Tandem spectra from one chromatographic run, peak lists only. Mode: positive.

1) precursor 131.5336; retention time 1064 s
78.9995 = 27; 84.0592 = 3; 85.0764 = 4; 88.0047 = 100; 97.0099 = 13; 99.9517 = 4; 111.0205 = 13; 115.9643 = 21; 116.9720 = 5; 126.0720 = 3

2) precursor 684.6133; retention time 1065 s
121.0137 = 6; 137.0085 = 21; 153.0034 = 47; 155.0190 = 24; 162.0402 = 2; 171.0139 = 100; 178.0352 = 4; 194.0299 = 8; 389.2900 = 4; 391.3058 = 28; 414.3223 = 4; 625.5800 = 3; 643.5873 = 33; 684.6140 = 38

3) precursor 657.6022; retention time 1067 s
135.0293 = 17; 137.0085 = 4; 151.0242 = 37; 153.0035 = 6; 153.0399 = 28; 167.0190 = 38; 169.0346 = 49; 171.0139 = 10; 185.0296 = 48; 387.3119 = 3; 403.3064 = 3; 405.3214 = 60; 639.5917 = 12; 657.6035 = 100

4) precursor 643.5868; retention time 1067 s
137.0085 = 16; 153.0034 = 43; 155.0190 = 23; 162.0403 = 3; 171.0139 = 100; 178.0350 = 4; 194.0301 = 9; 389.2903 = 4; 391.3056 = 34; 407.3004 = 3; 414.3220 = 4; 625.5756 = 4; 643.5872 = 44

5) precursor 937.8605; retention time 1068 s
194.9960 = 12; 196.9753 = 9; 197.0115 = 24; 198.9908 = 15; 210.9907 = 15; 213.0064 = 36; 214.9856 = 45; 229.0014 = 93; 230.9806 = 7; 232.9963 = 7; 247.0119 = 10; 252.0172 = 7; 435.2775 = 7; 937.8608 = 100

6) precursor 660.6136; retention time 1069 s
121.0138 = 5; 137.0085 = 23; 153.0034 = 45; 155.0190 = 23; 171.0139 = 100; 178.0349 = 4; 194.0298 = 9; 373.2919 = 2; 389.2881 = 4; 391.3056 = 39; 414.3201 = 3; 625.5776 = 5; 643.5875 = 81; 660.6062 = 11

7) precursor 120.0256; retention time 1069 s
52.9891 = 30; 68.9382 = 28; 79.0295 = 43; 93.0451 = 100; 96.9954 = 33

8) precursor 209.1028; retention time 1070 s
72.0450 = 47; 78.9851 = 3; 96.9956 = 7; 120.0477 = 24; 138.0581 = 22; 145.0792 = 3; 146.0632 = 4; 150.0219 = 4; 163.0979 = 4; 164.0738 = 8; 173.0741 = 57; 181.1003 = 7; 191.0846 = 22; 192.0686 = 100

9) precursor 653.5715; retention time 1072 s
69.0704 = 1; 137.0084 = 4; 151.0241 = 5; 153.0033 = 8; 155.0190 = 4; 167.0189 = 19; 169.0346 = 12; 171.0138 = 11; 185.0296 = 32; 194.0302 = 1; 207.0869 = 1; 401.2902 = 2; 419.3000 = 1; 653.5715 = 100

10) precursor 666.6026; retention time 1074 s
121.0138 = 12; 137.0085 = 48; 153.0034 = 100; 155.0191 = 26; 162.0400 = 4; 171.0139 = 94; 178.0350 = 5; 194.0299 = 6; 389.2898 = 5; 391.3056 = 49; 407.3008 = 4; 414.3215 = 3; 625.5754 = 5; 643.5870 = 44

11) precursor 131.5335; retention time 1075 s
52.0294 = 3; 78.9995 = 15; 88.0048 = 100; 97.0099 = 11; 100.0142 = 4; 111.0205 = 10; 115.9643 = 13

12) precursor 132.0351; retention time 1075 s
78.9995 = 14; 79.9972 = 6; 88.0047 = 100; 89.0024 = 75; 91.0092 = 5; 97.0099 = 17; 98.0076 = 12; 100.0143 = 8; 109.0320 = 6; 111.0206 = 20; 112.0182 = 19; 115.9644 = 13; 116.9721 = 4; 117.9597 = 9

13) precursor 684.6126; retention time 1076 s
121.0139 = 5; 137.0085 = 24; 153.0034 = 43; 155.0190 = 26; 171.0139 = 100; 178.0350 = 4; 194.0299 = 8; 389.2907 = 3; 391.3057 = 26; 414.3221 = 3; 625.5778 = 3; 643.5875 = 33; 666.6028 = 2; 684.6141 = 33

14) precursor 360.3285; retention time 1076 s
53.9951 = 3; 61.0112 = 10; 77.0060 = 4; 79.0214 = 4; 91.0215 = 14; 95.0166 = 8; 108.0479 = 5; 109.0319 = 100; 117.0733 = 3; 118.0318 = 9; 132.0477 = 6; 147.9271 = 3; 164.8476 = 3; 330.3184 = 38

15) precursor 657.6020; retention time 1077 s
121.0138 = 2; 135.0292 = 20; 137.0089 = 6; 151.0242 = 42; 153.0032 = 6; 153.0399 = 35; 155.0192 = 4; 167.0189 = 47; 169.0346 = 55; 171.0139 = 11; 185.0297 = 49; 405.3214 = 60; 639.5920 = 12; 657.6038 = 100

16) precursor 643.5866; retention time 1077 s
121.0138 = 3; 137.0085 = 17; 153.0034 = 44; 155.0190 = 22; 162.0403 = 3; 171.0139 = 100; 178.0351 = 4; 194.0298 = 9; 389.2894 = 3; 391.3056 = 30; 407.2998 = 2; 414.3214 = 4; 625.5762 = 3; 643.5867 = 32

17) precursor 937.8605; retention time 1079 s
179.0010 = 7; 180.9803 = 8; 194.9960 = 18; 196.9752 = 11; 197.0115 = 28; 198.9908 = 17; 210.9907 = 19; 213.0064 = 39; 214.9856 = 48; 229.0013 = 100; 230.9806 = 8; 247.0118 = 10; 435.2776 = 7; 937.8607 = 99

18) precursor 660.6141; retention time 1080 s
121.0138 = 7; 137.0085 = 23; 153.0034 = 52; 155.0192 = 19; 162.0404 = 3; 171.0138 = 100; 178.0351 = 4; 194.0303 = 7; 389.2898 = 3; 391.3055 = 39; 414.3210 = 5; 625.5765 = 7; 643.5872 = 80; 660.6042 = 6

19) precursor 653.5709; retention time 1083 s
97.1016 = 1; 137.0084 = 4; 149.0086 = 1; 151.0241 = 4; 153.0034 = 6; 155.0189 = 3; 167.0189 = 17; 169.0346 = 12; 171.0138 = 10; 185.0296 = 30; 207.0865 = 1; 401.2891 = 2; 419.3011 = 2; 653.5712 = 100

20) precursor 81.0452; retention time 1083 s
53.9981 = 11; 54.0345 = 100; 81.0453 = 90

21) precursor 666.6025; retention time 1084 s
121.0137 = 11; 137.0084 = 47; 153.0033 = 96; 155.0190 = 28; 162.0401 = 3; 171.0138 = 100; 178.0349 = 4; 194.0299 = 6; 389.2898 = 6; 391.3055 = 45; 407.3004 = 3; 414.3215 = 4; 625.5761 = 4; 643.5869 = 40

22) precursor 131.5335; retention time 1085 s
78.9994 = 23; 85.0766 = 6; 88.0047 = 100; 97.0100 = 11; 111.0205 = 16; 115.9642 = 19

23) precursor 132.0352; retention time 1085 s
78.9997 = 12; 79.9971 = 8; 88.0048 = 100; 89.0025 = 59; 95.8578 = 4; 97.0100 = 17; 98.0078 = 10; 100.0145 = 8; 109.0322 = 7; 111.0207 = 17; 112.0184 = 16; 115.9643 = 12; 116.9722 = 4; 117.9597 = 6

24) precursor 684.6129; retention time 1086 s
121.0139 = 4; 137.0084 = 19; 153.0034 = 46; 155.0189 = 22; 171.0138 = 100; 178.0351 = 4; 194.0298 = 9; 389.2899 = 2; 391.3052 = 25; 414.3218 = 2; 643.5864 = 26; 666.6039 = 3; 684.6140 = 32

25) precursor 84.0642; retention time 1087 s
56.0501 = 78; 57.0535 = 100; 67.0297 = 4; 84.0643 = 57

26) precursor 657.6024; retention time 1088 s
135.0291 = 20; 137.0087 = 3; 151.0241 = 44; 153.0036 = 6; 153.0397 = 36; 167.0189 = 43; 169.0346 = 61; 171.0138 = 13; 185.0295 = 54; 387.3109 = 3; 403.3062 = 4; 405.3211 = 63; 639.5917 = 11; 657.6036 = 100

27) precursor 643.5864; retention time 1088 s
121.0137 = 5; 137.0085 = 19; 153.0034 = 44; 155.0190 = 22; 162.0399 = 3; 171.0138 = 100; 178.0348 = 5; 194.0298 = 8; 389.2903 = 4; 391.3055 = 36; 407.3006 = 3; 414.3218 = 5; 625.5769 = 3; 643.5870 = 39

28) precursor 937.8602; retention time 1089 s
180.9803 = 7; 194.9960 = 16; 196.9753 = 10; 197.0116 = 26; 198.9908 = 15; 210.9907 = 18; 213.0064 = 38; 214.9857 = 46; 229.0014 = 97; 230.9807 = 8; 247.0119 = 10; 252.0172 = 7; 435.2775 = 7; 937.8610 = 100

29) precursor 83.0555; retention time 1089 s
56.0502 = 76; 57.0535 = 100; 67.0298 = 3

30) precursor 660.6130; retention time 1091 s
121.0140 = 6; 137.0085 = 28; 153.0035 = 50; 155.0191 = 21; 162.0400 = 5; 171.0139 = 100; 194.0298 = 10; 220.8326 = 3; 389.2910 = 5; 391.3055 = 34; 414.3217 = 4; 625.5770 = 9; 643.5872 = 75; 660.6047 = 5

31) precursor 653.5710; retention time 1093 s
137.0085 = 3; 151.0241 = 3; 153.0034 = 7; 155.0191 = 3; 167.0189 = 15; 169.0346 = 12; 171.0139 = 11; 185.0296 = 34; 194.0301 = 1; 207.0866 = 1; 401.2904 = 2; 407.3002 = 1; 419.2997 = 2; 653.5715 = 100

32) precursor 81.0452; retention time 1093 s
53.9982 = 11; 54.0345 = 100; 81.0453 = 87

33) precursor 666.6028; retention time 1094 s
121.0138 = 12; 137.0085 = 47; 153.0034 = 90; 155.0190 = 28; 162.0401 = 4; 171.0139 = 100; 178.0350 = 5; 194.0299 = 6; 389.2899 = 4; 391.3056 = 41; 407.3006 = 3; 414.3217 = 4; 625.5754 = 3; 643.5870 = 37

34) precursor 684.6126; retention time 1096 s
121.0140 = 5; 137.0085 = 22; 153.0033 = 49; 155.0191 = 22; 162.0401 = 3; 171.0139 = 100; 178.0350 = 4; 194.0304 = 8; 389.2907 = 4; 391.3053 = 26; 414.3227 = 4; 625.5790 = 4; 643.5877 = 36; 684.6144 = 45

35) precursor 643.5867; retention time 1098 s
121.0138 = 5; 137.0085 = 21; 153.0034 = 46; 155.0191 = 23; 162.0401 = 3; 171.0139 = 100; 178.0350 = 4; 194.0299 = 9; 389.2903 = 5; 391.3058 = 30; 407.2995 = 3; 414.3207 = 5; 625.5739 = 4; 643.5869 = 37

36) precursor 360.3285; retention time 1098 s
61.0111 = 11; 77.0060 = 5; 78.0376 = 6; 79.0217 = 4; 91.0215 = 10; 95.0163 = 4; 109.0319 = 100; 118.0320 = 11; 132.0479 = 6; 143.1024 = 4; 330.3185 = 37; 331.3026 = 4; 346.9478 = 4; 360.3246 = 4

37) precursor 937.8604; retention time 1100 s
180.9802 = 6; 194.9960 = 14; 196.9753 = 10; 197.0116 = 24; 198.9908 = 15; 210.9907 = 16; 213.0064 = 36; 214.9856 = 43; 229.0014 = 91; 230.9807 = 7; 247.0118 = 9; 252.0172 = 6; 435.2773 = 7; 937.8608 = 100

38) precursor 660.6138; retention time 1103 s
121.0137 = 4; 137.0084 = 27; 153.0034 = 48; 155.0190 = 25; 162.0399 = 4; 171.0139 = 100; 178.0352 = 6; 194.0300 = 9; 389.2886 = 5; 391.3052 = 48; 414.3219 = 6; 625.5797 = 5; 643.5871 = 86; 660.6063 = 4

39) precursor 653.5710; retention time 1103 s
137.0084 = 4; 151.0242 = 4; 153.0035 = 7; 155.0191 = 3; 167.0189 = 17; 169.0347 = 11; 171.0139 = 10; 175.0603 = 1; 185.0296 = 28; 194.0298 = 1; 207.0866 = 1; 401.2902 = 2; 419.3003 = 2; 653.5715 = 100

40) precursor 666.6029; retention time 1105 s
121.0138 = 11; 137.0085 = 48; 153.0034 = 93; 155.0191 = 25; 162.0401 = 3; 171.0139 = 100; 178.0349 = 4; 194.0300 = 6; 389.2901 = 5; 391.3056 = 41; 407.3004 = 3; 414.3218 = 3; 625.5756 = 4; 643.5872 = 41

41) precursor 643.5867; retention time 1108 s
121.0139 = 4; 137.0084 = 19; 153.0034 = 44; 155.0190 = 23; 171.0139 = 100; 178.0354 = 5; 194.0300 = 9; 389.2896 = 3; 391.3058 = 36; 407.3011 = 3; 414.3214 = 5; 625.5790 = 5; 643.5876 = 45

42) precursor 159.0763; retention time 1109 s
59.0611 = 4; 60.0451 = 4; 66.0344 = 7; 71.0610 = 100; 72.0450 = 10; 81.0454 = 3; 87.0558 = 10; 88.0592 = 6; 105.0450 = 5; 113.0713 = 35; 117.9599 = 5; 118.0402 = 17; 132.0557 = 16; 136.0508 = 3

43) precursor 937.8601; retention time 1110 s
180.9802 = 6; 194.9959 = 13; 196.9752 = 11; 197.0116 = 24; 198.9908 = 16; 210.9907 = 17; 213.0064 = 35; 214.9856 = 44; 229.0014 = 90; 230.9807 = 7; 247.0119 = 9; 252.0172 = 6; 435.2774 = 7; 937.8609 = 100

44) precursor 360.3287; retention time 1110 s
61.0111 = 8; 78.0375 = 5; 91.0214 = 10; 103.1305 = 4; 109.0319 = 100; 118.0320 = 10; 132.0477 = 5; 139.0959 = 4; 143.1099 = 4; 300.2393 = 4; 330.3187 = 44; 331.3008 = 6; 357.1715 = 4

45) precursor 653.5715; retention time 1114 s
118.9980 = 1; 137.0085 = 4; 149.0087 = 1; 151.0241 = 6; 153.0034 = 8; 155.0191 = 3; 167.0190 = 20; 169.0346 = 12; 171.0139 = 11; 185.0297 = 34; 189.0763 = 1; 401.2899 = 1; 419.3008 = 2; 653.5717 = 100

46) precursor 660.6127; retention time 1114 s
121.0137 = 5; 137.0085 = 20; 153.0035 = 47; 155.0191 = 27; 171.0139 = 100; 178.0347 = 3; 194.0298 = 11; 389.2902 = 6; 391.3057 = 44; 414.3209 = 5; 452.9436 = 3; 625.5789 = 5; 643.5872 = 84; 660.6035 = 5

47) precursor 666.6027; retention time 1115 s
121.0138 = 6; 137.0085 = 27; 153.0034 = 62; 155.0191 = 27; 162.0401 = 3; 171.0139 = 100; 178.0350 = 5; 194.0300 = 8; 389.2900 = 4; 391.3057 = 33; 407.3004 = 3; 414.3214 = 3; 625.5757 = 3; 643.5872 = 31

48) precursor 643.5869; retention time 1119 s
121.0136 = 4; 137.0085 = 22; 153.0034 = 40; 155.0191 = 24; 162.0401 = 3; 171.0139 = 100; 178.0349 = 7; 194.0300 = 9; 389.2894 = 4; 391.3057 = 35; 414.3209 = 5; 625.5766 = 3; 643.5872 = 37

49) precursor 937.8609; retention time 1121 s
179.0011 = 7; 180.9804 = 7; 194.9961 = 16; 196.9753 = 11; 197.0116 = 24; 198.9908 = 15; 210.9908 = 18; 213.0065 = 37; 214.9858 = 42; 229.0015 = 90; 232.9965 = 7; 247.0120 = 9; 252.0173 = 7; 937.8615 = 100

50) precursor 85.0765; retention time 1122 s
56.0502 = 3; 58.0658 = 10; 65.9470 = 2; 68.0501 = 24; 85.0766 = 100

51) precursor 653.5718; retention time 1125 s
137.0086 = 4; 151.0243 = 5; 153.0034 = 7; 155.0188 = 3; 167.0190 = 18; 169.0346 = 11; 171.0139 = 11; 175.0606 = 1; 185.0297 = 34; 194.0301 = 1; 207.0868 = 1; 401.2902 = 2; 419.3004 = 1; 653.5718 = 100

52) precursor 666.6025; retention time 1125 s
121.0138 = 7; 137.0085 = 30; 153.0034 = 68; 155.0191 = 25; 162.0401 = 3; 171.0139 = 100; 178.0349 = 5; 194.0300 = 7; 389.2899 = 4; 391.3056 = 34; 407.3011 = 2; 414.3216 = 4; 625.5750 = 3; 643.5873 = 33

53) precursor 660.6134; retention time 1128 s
108.8787 = 3; 121.0137 = 6; 137.0086 = 25; 153.0034 = 53; 155.0190 = 25; 171.0139 = 100; 178.0356 = 4; 194.0301 = 9; 389.2908 = 4; 391.3057 = 39; 407.2993 = 3; 486.2904 = 4; 625.5807 = 5; 643.5873 = 79

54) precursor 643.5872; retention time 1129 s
121.0136 = 5; 137.0085 = 21; 153.0034 = 43; 155.0191 = 19; 162.0400 = 2; 171.0139 = 100; 178.0349 = 4; 194.0300 = 10; 391.3055 = 31; 414.3206 = 5; 625.5768 = 2; 643.5877 = 37

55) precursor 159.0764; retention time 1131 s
66.0344 = 8; 71.0610 = 100; 72.0450 = 10; 77.0142 = 2; 87.0558 = 7; 88.0590 = 5; 99.0920 = 3; 105.0452 = 5; 113.0713 = 35; 117.0662 = 3; 118.0401 = 15; 132.0556 = 13; 136.0506 = 3

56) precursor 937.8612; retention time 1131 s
194.9960 = 11; 196.9753 = 8; 197.0116 = 27; 198.9908 = 15; 210.9908 = 15; 213.0064 = 38; 214.9857 = 47; 229.0014 = 100; 230.9807 = 8; 232.9963 = 8; 247.0118 = 11; 252.0172 = 6; 435.2775 = 7; 937.8610 = 92

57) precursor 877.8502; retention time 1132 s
281.2952 = 28; 282.2791 = 96; 309.3265 = 26; 310.3104 = 100; 356.3344 = 8; 547.5557 = 10; 568.5490 = 8; 594.5640 = 10; 596.5801 = 8; 622.5952 = 11; 859.8419 = 6; 877.8516 = 79

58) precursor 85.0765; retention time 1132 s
58.0659 = 9; 68.0171 = 2; 68.0502 = 19; 83.0766 = 2; 85.0766 = 100

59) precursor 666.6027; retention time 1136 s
121.0137 = 4; 137.0085 = 21; 153.0034 = 53; 155.0190 = 25; 162.0401 = 3; 171.0139 = 100; 178.0350 = 5; 194.0299 = 9; 389.2898 = 4; 391.3056 = 31; 407.3006 = 3; 414.3217 = 4; 625.5750 = 3; 643.5870 = 30

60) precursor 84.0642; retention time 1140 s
56.0502 = 65; 57.0535 = 100; 84.0643 = 64

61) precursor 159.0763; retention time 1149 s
66.0346 = 10; 71.0611 = 100; 72.0451 = 8; 83.0609 = 4; 87.0558 = 3; 88.0592 = 3; 91.0298 = 3; 105.0452 = 3; 113.0713 = 35; 117.0662 = 2; 117.9599 = 3; 118.0403 = 15; 132.0557 = 11; 136.0507 = 4

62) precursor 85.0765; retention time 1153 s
51.0574 = 2; 58.0658 = 8; 68.0501 = 17; 85.0766 = 100

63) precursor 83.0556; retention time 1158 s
56.0502 = 63; 57.0535 = 100; 67.0298 = 2

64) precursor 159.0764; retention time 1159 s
66.0345 = 10; 71.0610 = 100; 72.0451 = 9; 83.0609 = 3; 87.0557 = 2; 88.0590 = 2; 91.0295 = 2; 105.0452 = 3; 113.0712 = 37; 117.0660 = 3; 117.9596 = 3; 118.0401 = 15; 132.0559 = 10; 136.0505 = 3

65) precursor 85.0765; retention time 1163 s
57.0277 = 2; 58.0658 = 10; 68.0502 = 19; 69.0132 = 2; 85.0766 = 100

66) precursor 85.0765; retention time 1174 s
58.0658 = 13; 68.0501 = 18; 83.0127 = 2; 85.0766 = 100

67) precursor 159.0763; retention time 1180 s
66.0345 = 11; 71.0610 = 100; 72.0450 = 8; 83.0610 = 5; 87.0558 = 2; 91.0296 = 4; 113.0712 = 36; 117.9597 = 3; 118.0401 = 16; 132.0558 = 14; 136.0506 = 5

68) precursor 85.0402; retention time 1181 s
57.0454 = 6; 58.0658 = 43; 68.0501 = 59; 85.0402 = 100

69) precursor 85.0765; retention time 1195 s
58.0658 = 16; 61.0270 = 2; 68.0501 = 17; 85.0766 = 100

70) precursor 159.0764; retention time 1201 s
66.0345 = 9; 71.0610 = 100; 72.0450 = 8; 83.0609 = 3; 91.0295 = 3; 113.0713 = 33; 117.0660 = 2; 117.9598 = 4; 118.0402 = 22; 132.0557 = 13; 136.0505 = 5

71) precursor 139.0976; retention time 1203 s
56.0501 = 7; 70.0657 = 7; 72.0815 = 5; 95.0609 = 5; 96.0562 = 7; 96.0813 = 7; 97.0639 = 11; 97.0765 = 21; 98.0717 = 15; 98.0797 = 5; 107.0607 = 10; 112.0873 = 7; 122.0715 = 26; 139.0979 = 100

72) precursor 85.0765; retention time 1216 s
58.0658 = 12; 68.0501 = 15; 85.0766 = 100

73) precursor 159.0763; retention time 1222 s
66.0345 = 9; 71.0610 = 100; 72.0450 = 7; 83.0609 = 3; 87.0558 = 3; 91.0295 = 3; 105.0451 = 2; 113.0712 = 35; 117.0659 = 3; 117.9596 = 3; 118.0402 = 18; 132.0557 = 14; 136.0506 = 3

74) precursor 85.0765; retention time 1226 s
58.0658 = 15; 68.0501 = 14; 78.9884 = 2; 85.0766 = 100

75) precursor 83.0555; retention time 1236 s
56.0502 = 71; 57.0535 = 100; 67.0297 = 2

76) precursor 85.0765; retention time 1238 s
51.0439 = 2; 58.0657 = 13; 68.0500 = 19; 69.9111 = 2; 85.0765 = 100

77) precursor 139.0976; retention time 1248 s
56.0502 = 9; 57.0454 = 6; 81.0452 = 6; 83.0608 = 6; 96.0560 = 6; 96.0811 = 7; 97.0639 = 12; 97.0765 = 20; 98.0716 = 13; 107.0606 = 10; 112.0873 = 8; 122.0714 = 31; 122.0795 = 6; 139.0978 = 100

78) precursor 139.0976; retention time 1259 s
56.0501 = 8; 72.0813 = 7; 96.0560 = 7; 96.0812 = 11; 97.0639 = 12; 97.0764 = 25; 98.0716 = 16; 98.0967 = 7; 107.0609 = 10; 112.0872 = 11; 122.0714 = 33; 122.0791 = 9; 122.0966 = 7; 139.0978 = 100

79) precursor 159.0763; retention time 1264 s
66.0345 = 10; 67.0298 = 2; 71.0610 = 100; 72.0450 = 7; 83.0609 = 3; 91.0296 = 3; 105.0452 = 3; 113.0712 = 32; 117.0661 = 2; 118.0402 = 18; 132.0556 = 13; 136.0507 = 5

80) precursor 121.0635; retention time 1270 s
52.9220 = 2; 80.0375 = 4; 80.0500 = 3; 81.0453 = 99; 94.0657 = 5; 105.0093 = 2; 121.0636 = 100

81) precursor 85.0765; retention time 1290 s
58.0658 = 14; 68.0501 = 13; 85.0766 = 100

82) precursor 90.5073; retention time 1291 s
56.0138 = 8; 58.0294 = 81; 59.0373 = 22; 72.0450 = 100

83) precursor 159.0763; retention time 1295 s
66.0345 = 12; 71.0610 = 100; 72.0450 = 7; 83.0609 = 3; 91.0296 = 4; 105.0450 = 3; 113.0713 = 31; 117.0660 = 2; 117.9597 = 3; 118.0402 = 22; 132.0558 = 16; 136.0504 = 5

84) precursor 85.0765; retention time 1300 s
58.0658 = 15; 67.9290 = 2; 68.0501 = 15; 85.0766 = 100

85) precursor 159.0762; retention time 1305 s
66.0345 = 9; 71.0610 = 100; 72.0450 = 7; 83.0610 = 3; 91.0294 = 3; 105.0450 = 2; 113.0712 = 33; 117.0663 = 2; 118.0403 = 15; 132.0557 = 10; 136.0508 = 3

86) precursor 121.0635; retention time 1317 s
80.0375 = 2; 80.0500 = 2; 81.0453 = 100; 94.0656 = 3; 106.0403 = 2; 121.0636 = 90

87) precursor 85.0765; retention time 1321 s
58.0658 = 15; 60.0312 = 2; 65.0739 = 1; 68.0501 = 15; 85.0766 = 100

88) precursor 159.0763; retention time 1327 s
66.0345 = 9; 71.0610 = 100; 72.0450 = 6; 77.0140 = 2; 83.0608 = 4; 91.0296 = 3; 113.0712 = 32; 118.0402 = 17; 132.0557 = 12; 136.0505 = 4

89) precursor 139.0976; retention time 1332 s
56.0501 = 11; 81.0453 = 7; 83.0610 = 7; 96.0560 = 9; 97.0640 = 14; 97.0765 = 25; 98.0716 = 14; 107.0607 = 11; 112.0870 = 10; 113.9640 = 8; 122.0715 = 36; 122.0796 = 7; 124.0509 = 7; 139.0979 = 100

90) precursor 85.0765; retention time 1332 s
56.0501 = 2; 58.0658 = 15; 68.0501 = 17; 85.0766 = 100

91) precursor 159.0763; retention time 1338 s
66.0345 = 12; 71.0610 = 100; 72.0450 = 7; 77.0140 = 2; 83.0610 = 3; 91.0296 = 3; 105.0453 = 2; 113.0713 = 34; 118.0402 = 18; 132.0558 = 12; 136.0507 = 3

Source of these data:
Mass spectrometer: Q Exactive
Method: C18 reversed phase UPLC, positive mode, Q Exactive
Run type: blank
Data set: Massive Cotton pos gutcontent faeces
